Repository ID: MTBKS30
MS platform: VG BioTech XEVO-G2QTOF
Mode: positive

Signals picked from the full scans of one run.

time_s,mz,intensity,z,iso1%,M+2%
352,991.560,2.9e2,-,-,-
352,1169.963,6.2e2,-,-,-
352,416.233,6.1e2,-,-,-
352,974.529,4.1e2,-,-,-
352,1098.423,3.2e2,-,-,-
353,1135.442,7.5e2,1,36,12
353,570.245,6.1e2,-,-,-
353,1115.425,4.4e2,-,-,-
353,612.276,3.9e2,-,-,-
353,1404.088,3.4e2,-,-,-
353,434.241,7.6e2,-,-,-
353,1055.464,5.6e2,-,-,-
353,991.538,3.1e2,-,-,-
353,1037.477,6.9e2,-,-,-
353,1018.468,5.3e2,-,-,-
353,736.313,4.0e2,-,-,-
353,955.540,3.2e2,1,77,-
353,449.236,3.2e2,-,-,-
353,171.092,6.1e2,-,-,-
353,973.525,6.7e2,-,-,-
353,1074.517,5.4e2,-,-,-
353,1116.435,3.4e2,-,-,-
353,515.317,3.4e2,-,-,-
353,1097.407,3.3e2,-,-,-
353,735.295,7.2e2,-,-,-
353,1154.476,3.6e2,-,-,-
353,983.371,3.6e2,-,-,-
353,471.256,3.3e2,-,-,-
353,107.085,7.1e2,-,-,-
353,1170.967,4.8e2,-,-,-
353,363.123,4.3e2,-,-,-
353,999.460,3.8e2,-,-,-
353,1116.459,3.2e2,-,-,-
353,612.294,5.6e2,1,29,-
353,95.086,4.9e2,-,-,-
353,1017.451,4.4e2,-,-,-
353,151.076,7.5e2,-,-,-
354,513.194,7.1e2,-,-,-
354,153.127,3.1e2,-,-,-
354,399.138,3.0e2,-,-,-
354,1019.472,3.7e2,-,-,-
354,434.249,3.6e2,-,-,-
354,955.520,3.4e2,-,-,-
354,736.320,3.3e2,-,-,-
354,111.022,3.9e2,-,-,-
354,488.287,3.4e2,-,-,-
354,513.189,6.1e2,-,-,-
354,452.258,5.4e2,-,-,-
354,1073.535,4.4e2,-,-,-
354,1153.486,3.4e2,-,-,-
355,382.140,6.0e2,1,33,-
355,1092.525,4.5e2,-,-,-
355,1036.508,5.5e2,-,-,-
355,623.206,5.0e2,-,-,-
355,1133.483,5.6e2,-,-,-
355,551.231,4.0e2,-,-,-
355,171.093,4.7e2,-,-,-
355,624.194,3.1e2,-,-,-
355,1134.441,6.6e2,-,-,-
355,381.126,6.5e2,-,-,-
355,1091.540,4.4e2,-,-,-
355,630.286,3.6e2,-,-,-
356,1073.518,5.7e2,-,-,-
356,1035.510,3.4e2,-,-,-
357,623.196,7.5e2,-,-,-
357,451.254,4.6e2,-,-,-
357,570.241,3.4e2,-,-,-
357,550.225,3.4e2,-,-,-
357,301.179,3.0e2,-,-,-
358,623.191,5.6e2,-,-,-
358,130.965,3.0e2,-,-,-
358,531.213,5.6e2,-,-,-
358,153.127,3.1e2,-,-,-
358,568.214,6.4e2,-,-,-
359,169.975,3.5e2,-,-,-
360,169.979,3.2e2,-,-,-
360,186.957,3.3e2,-,-,-
360,130.966,3.8e2,-,-,-
360,549.216,3.4e2,-,-,-
360,169.975,3.4e2,-,-,-
361,568.242,2.9e2,-,-,-
361,486.265,3.9e2,-,-,-
361,521.302,3.5e2,-,-,-
361,110.020,4.0e2,-,-,-
361,548.324,7.6e2,1,35,-
361,381.138,3.8e2,-,-,-
361,541.210,3.1e2,-,-,-
362,184.986,4.7e2,-,-,-
362,1005.510,3.0e2,1,82,-
362,299.170,7.0e2,-,-,-
362,299.166,6.3e2,-,-,-
362,486.271,3.1e2,-,-,-
362,1005.523,3.3e2,-,-,-
362,281.154,6.3e2,1,25,-
362,169.977,4.1e2,-,-,-
362,486.246,3.3e2,-,-,-
363,520.304,3.0e2,-,-,-
363,520.294,7.4e2,-,-,-
363,125.095,4.0e2,-,-,-
363,186.958,3.2e2,-,-,-
